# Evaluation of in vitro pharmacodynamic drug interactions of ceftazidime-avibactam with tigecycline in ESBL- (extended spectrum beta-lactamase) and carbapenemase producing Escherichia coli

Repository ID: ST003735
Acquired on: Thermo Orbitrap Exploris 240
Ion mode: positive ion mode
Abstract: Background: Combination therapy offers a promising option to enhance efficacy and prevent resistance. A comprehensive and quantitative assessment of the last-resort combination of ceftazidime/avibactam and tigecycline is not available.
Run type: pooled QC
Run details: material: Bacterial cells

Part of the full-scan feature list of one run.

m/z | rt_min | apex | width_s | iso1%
150.058 | 9.34 | 3.9e6 | 4 | -
388.151 | 9.34 | 2.6e6 | 12 | -
332.181 | 9.34 | 1.8e6 | 7 | -
460.313 | 9.34 | 1.0e6 | 25 | 26
72.081 | 9.36 | 3.7e6 | 11 | -
383.203 | 9.36 | 1.1e6 | 11 | 26
182.092 | 9.39 | 5.3e6 | 12 | 10
444.318 | 9.39 | 1.8e6 | 10 | 22
487.251 | 9.39 | 1.0e6 | 11 | 24
724.373 | 9.39 | 9.1e5 | 8 | 29
581.295 | 9.39 | 7.9e5 | 8 | 42
248.132 | 9.39 | 7.7e5 | 6 | -
482.235 | 9.39 | 6.8e5 | 6 | 32
199.108 | 9.40 | 1.9e6 | 9 | 12
289.090 | 9.40 | 9.2e5 | 10 | -
685.350 | 9.40 | 6.8e5 | 7 | 37
123.084 | 9.42 | 5.8e6 | 4 | -
249.098 | 9.42 | 1.3e6 | 10 | -
421.175 | 9.42 | 6.1e5 | 7 | -
74.060 | 9.44 | 2.6e6 | 13 | -
265.129 | 9.45 | 2.2e6 | 10 | 14
386.203 | 9.45 | 1.7e6 | 8 | 18
303.145 | 9.45 | 1.0e6 | 12 | -
149.027 | 9.45 | 9.3e5 | 14 | -
173.095 | 9.45 | 8.7e5 | 5 | -
75.026 | 9.45 | 6.6e5 | 11 | -
74.024 | 9.45 | 6.0e5 | 15 | -
393.249 | 9.47 | 3.5e6 | 9 | 23
287.148 | 9.47 | 1.1e6 | 8 | -
487.203 | 9.47 | 1.0e6 | 5 | 22
456.318 | 9.47 | 8.2e5 | 14 | 23
325.150 | 9.47 | 7.9e5 | 16 | 19
188.035 | 9.47 | 7.9e5 | 9 | -
467.261 | 9.48 | 1.2e6 | 7 | 22
304.150 | 9.50 | 1.5e6 | 10 | -
811.393 | 9.50 | 5.8e5 | 11 | 40
166.086 | 9.51 | 6.0e6 | 42 | -
279.145 | 9.51 | 4.6e6 | 11 | 16
345.177 | 9.51 | 2.7e6 | 8 | 13
476.282 | 9.51 | 7.7e5 | 8 | 21
487.239 | 9.51 | 7.0e5 | 13 | -
198.124 | 9.51 | 6.2e5 | 12 | -
118.086 | 9.53 | 5.6e6 | 23 | -
150.058 | 9.53 | 3.9e6 | 14 | -
440.225 | 9.53 | 1.8e6 | 8 | 18
183.113 | 9.53 | 1.2e6 | 5 | -
222.076 | 9.54 | 7.5e5 | 6 | -
375.169 | 9.54 | 7.4e5 | 6 | -
269.111 | 9.54 | 6.6e5 | 6 | -
261.090 | 9.56 | 5.9e6 | 6 | 13
475.239 | 9.56 | 2.0e6 | 13 | 27
431.213 | 9.56 | 1.9e6 | 17 | 19
368.193 | 9.56 | 9.4e5 | 6 | -
554.302 | 9.57 | 1.1e6 | 23 | 38
642.308 | 9.57 | 1.0e6 | 9 | 26
315.177 | 9.57 | 7.7e5 | 7 | -
449.214 | 9.59 | 3.1e6 | 6 | 20
495.256 | 9.59 | 9.6e5 | 13 | 23
459.245 | 9.59 | 7.7e5 | 10 | 22
315.068 | 9.59 | 6.8e5 | 7 | -
233.149 | 9.59 | 6.0e5 | 75 | -
244.129 | 9.60 | 5.3e6 | 7 | 10
72.081 | 9.60 | 4.2e6 | 9 | -
465.201 | 9.60 | 4.0e6 | 8 | 18
558.288 | 9.60 | 3.0e6 | 8 | 24
373.256 | 9.60 | 2.4e6 | 12 | 23
189.123 | 9.60 | 2.2e6 | 36 | 11
180.087 | 9.60 | 2.0e6 | 6 | 7
302.182 | 9.60 | 1.9e6 | 9 | 18
219.134 | 9.60 | 1.4e6 | 61 | -
362.192 | 9.60 | 1.3e6 | 8 | 19
303.130 | 9.60 | 8.6e5 | 9 | -
276.155 | 9.60 | 5.9e5 | 9 | -
506.297 | 9.62 | 1.1e6 | 18 | 27
652.293 | 9.62 | 5.5e5 | 9 | -
150.058 | 9.64 | 4.0e6 | 5 | -
736.361 | 9.64 | 2.7e6 | 14 | 38
543.277 | 9.65 | 9.1e5 | 10 | -
721.314 | 9.65 | 6.3e5 | 11 | 38
387.187 | 9.65 | 6.1e5 | 6 | 23
265.085 | 9.67 | 9.9e5 | 8 | 15
350.138 | 9.67 | 6.7e5 | 11 | -
239.102 | 9.68 | 2.7e6 | 6 | 12
488.235 | 9.68 | 1.0e6 | 8 | 20
301.083 | 9.68 | 9.4e5 | 12 | 20
380.148 | 9.68 | 7.7e5 | 7 | -
390.187 | 9.68 | 6.4e5 | 10 | -
293.113 | 9.68 | 5.5e5 | 16 | -
104.053 | 9.68 | 5.4e5 | 26 | -
656.324 | 9.70 | 7.7e5 | 10 | 36
536.238 | 9.70 | 5.8e5 | 5 | -
408.180 | 9.70 | 5.3e5 | 9 | -
355.197 | 9.71 | 2.2e6 | 12 | 19
416.214 | 9.71 | 1.2e6 | 9 | -
289.150 | 9.71 | 8.3e5 | 12 | -
227.139 | 9.71 | 6.2e5 | 12 | -
86.096 | 9.73 | 4.8e6 | 6 | 7
72.081 | 9.73 | 4.6e6 | 55 | -
318.166 | 9.73 | 3.0e6 | 16 | 14
244.165 | 9.73 | 1.8e6 | 15 | -
529.250 | 9.73 | 5.8e5 | 8 | 30
416.286 | 9.73 | 5.3e5 | 10 | -
150.058 | 9.74 | 3.7e6 | 19 | 8
501.314 | 9.74 | 8.8e5 | 12 | -
575.303 | 9.74 | 7.3e5 | 6 | 32
342.166 | 9.74 | 6.4e5 | 27 | -
104.070 | 9.76 | 5.9e6 | 20 | -
340.187 | 9.76 | 1.9e6 | 8 | -
241.118 | 9.76 | 1.1e6 | 7 | -
203.114 | 9.77 | 2.0e6 | 7 | -
192.087 | 9.77 | 1.7e6 | 20 | -
267.109 | 9.77 | 1.5e6 | 7 | -
259.142 | 9.77 | 1.2e6 | 7 | -
430.193 | 9.77 | 8.5e5 | 7 | -
560.303 | 9.77 | 6.7e5 | 5 | -
576.287 | 9.77 | 6.5e5 | 7 | -
287.171 | 9.79 | 4.3e6 | 10 | 16
328.198 | 9.79 | 2.2e6 | 6 | 17
331.172 | 9.79 | 2.0e6 | 6 | -
206.102 | 9.79 | 1.4e6 | 7 | -
387.258 | 9.79 | 1.0e6 | 7 | -
301.150 | 9.79 | 7.7e5 | 8 | -
630.308 | 9.79 | 6.5e5 | 7 | 31
70.065 | 9.81 | 5.1e6 | 72 | -
511.251 | 9.81 | 3.8e6 | 32 | 23
288.203 | 9.81 | 3.5e6 | 8 | 13
357.188 | 9.81 | 2.5e6 | 6 | 19
553.801 | 9.81 | 2.3e6 | 9 | -
427.182 | 9.81 | 1.2e6 | 6 | 18
156.077 | 9.81 | 9.5e5 | 6 | -
311.135 | 9.81 | 7.3e5 | 6 | -
155.093 | 9.81 | 6.2e5 | 8 | -
862.427 | 9.81 | 5.5e5 | 6 | -
536.318 | 9.82 | 1.3e6 | 8 | 30
269.168 | 9.82 | 9.5e5 | 6 | -
269.151 | 9.82 | 9.3e5 | 6 | -
243.145 | 9.82 | 9.0e5 | 7 | -
203.103 | 9.84 | 2.8e6 | 8 | 9
303.166 | 9.84 | 1.6e6 | 9 | 19
74.060 | 9.84 | 1.5e6 | 6 | -
626.313 | 9.84 | 1.3e6 | 13 | 36
598.319 | 9.84 | 1.1e6 | 10 | 34
274.140 | 9.84 | 9.0e5 | 11 | 16
617.361 | 9.84 | 7.3e5 | 10 | 38
404.193 | 9.84 | 5.7e5 | 8 | -
217.118 | 9.84 | 5.3e5 | 6 | -
246.145 | 9.85 | 3.0e6 | 10 | 10
304.150 | 9.85 | 1.7e6 | 7 | -
90.055 | 9.87 | 6.0e6 | 5 | -
465.201 | 9.88 | 2.8e6 | 9 | 19
616.293 | 9.88 | 1.6e6 | 7 | 29
129.066 | 9.88 | 7.3e5 | 7 | -
265.085 | 9.90 | 3.6e6 | 7 | 9
186.124 | 9.90 | 3.0e6 | 7 | -
334.161 | 9.90 | 2.6e6 | 9 | -
117.074 | 9.90 | 1.7e6 | 41 | -
275.124 | 9.90 | 8.6e5 | 10 | -
473.187 | 9.90 | 7.9e5 | 12 | 19
376.171 | 9.91 | 2.7e6 | 8 | 20
298.187 | 9.91 | 2.1e6 | 13 | 18
274.176 | 9.91 | 1.2e6 | 18 | 14
269.151 | 9.91 | 8.2e5 | 13 | -
410.192 | 9.91 | 6.7e5 | 10 | 23
201.123 | 9.91 | 6.4e5 | 8 | -
74.060 | 9.93 | 1.5e6 | 12 | -
287.148 | 9.93 | 1.4e6 | 7 | 8
370.158 | 9.93 | 1.2e6 | 10 | -
287.135 | 9.93 | 5.5e5 | 10 | -
90.055 | 9.94 | 5.7e6 | 14 | -
186.124 | 9.96 | 3.7e6 | 4 | 19
390.187 | 9.96 | 3.1e6 | 9 | 17
468.209 | 9.96 | 1.8e6 | 8 | 25
437.250 | 9.96 | 9.5e5 | 11 | 25
274.187 | 9.96 | 7.5e5 | 10 | -
594.298 | 9.96 | 6.3e5 | 10 | -
161.092 | 9.97 | 3.0e6 | 12 | 8
408.176 | 9.97 | 1.8e6 | 7 | 26
483.256 | 9.97 | 1.8e6 | 10 | 22
120.066 | 9.99 | 3.9e6 | 6 | -
269.173 | 9.99 | 8.6e5 | 5 | -
488.307 | 9.99 | 7.6e5 | 11 | -
150.058 | 10.01 | 3.6e6 | 6 | -
269.168 | 10.01 | 1.4e6 | 8 | -
423.260 | 10.02 | 6.1e6 | 13 | 22
284.171 | 10.02 | 1.5e6 | 10 | 18
247.135 | 10.04 | 1.2e6 | 6 | -
533.232 | 10.04 | 5.7e5 | 20 | -
269.110 | 10.05 | 2.5e6 | 8 | -
170.092 | 10.05 | 1.5e6 | 17 | 9
493.250 | 10.07 | 5.0e6 | 5 | 28
148.060 | 10.07 | 2.8e6 | 6 | 6
248.126 | 10.07 | 1.5e6 | 7 | -
72.079 | 10.07 | 1.3e6 | 7 | -
258.156 | 10.07 | 9.5e5 | 7 | -
624.298 | 10.07 | 6.3e5 | 14 | -
515.232 | 10.07 | 6.1e5 | 5 | -
473.224 | 10.07 | 5.7e5 | 10 | -
446.297 | 10.08 | 2.8e6 | 10 | 24
580.282 | 10.08 | 1.3e6 | 5 | 26
130.050 | 10.08 | 5.7e5 | 14 | -
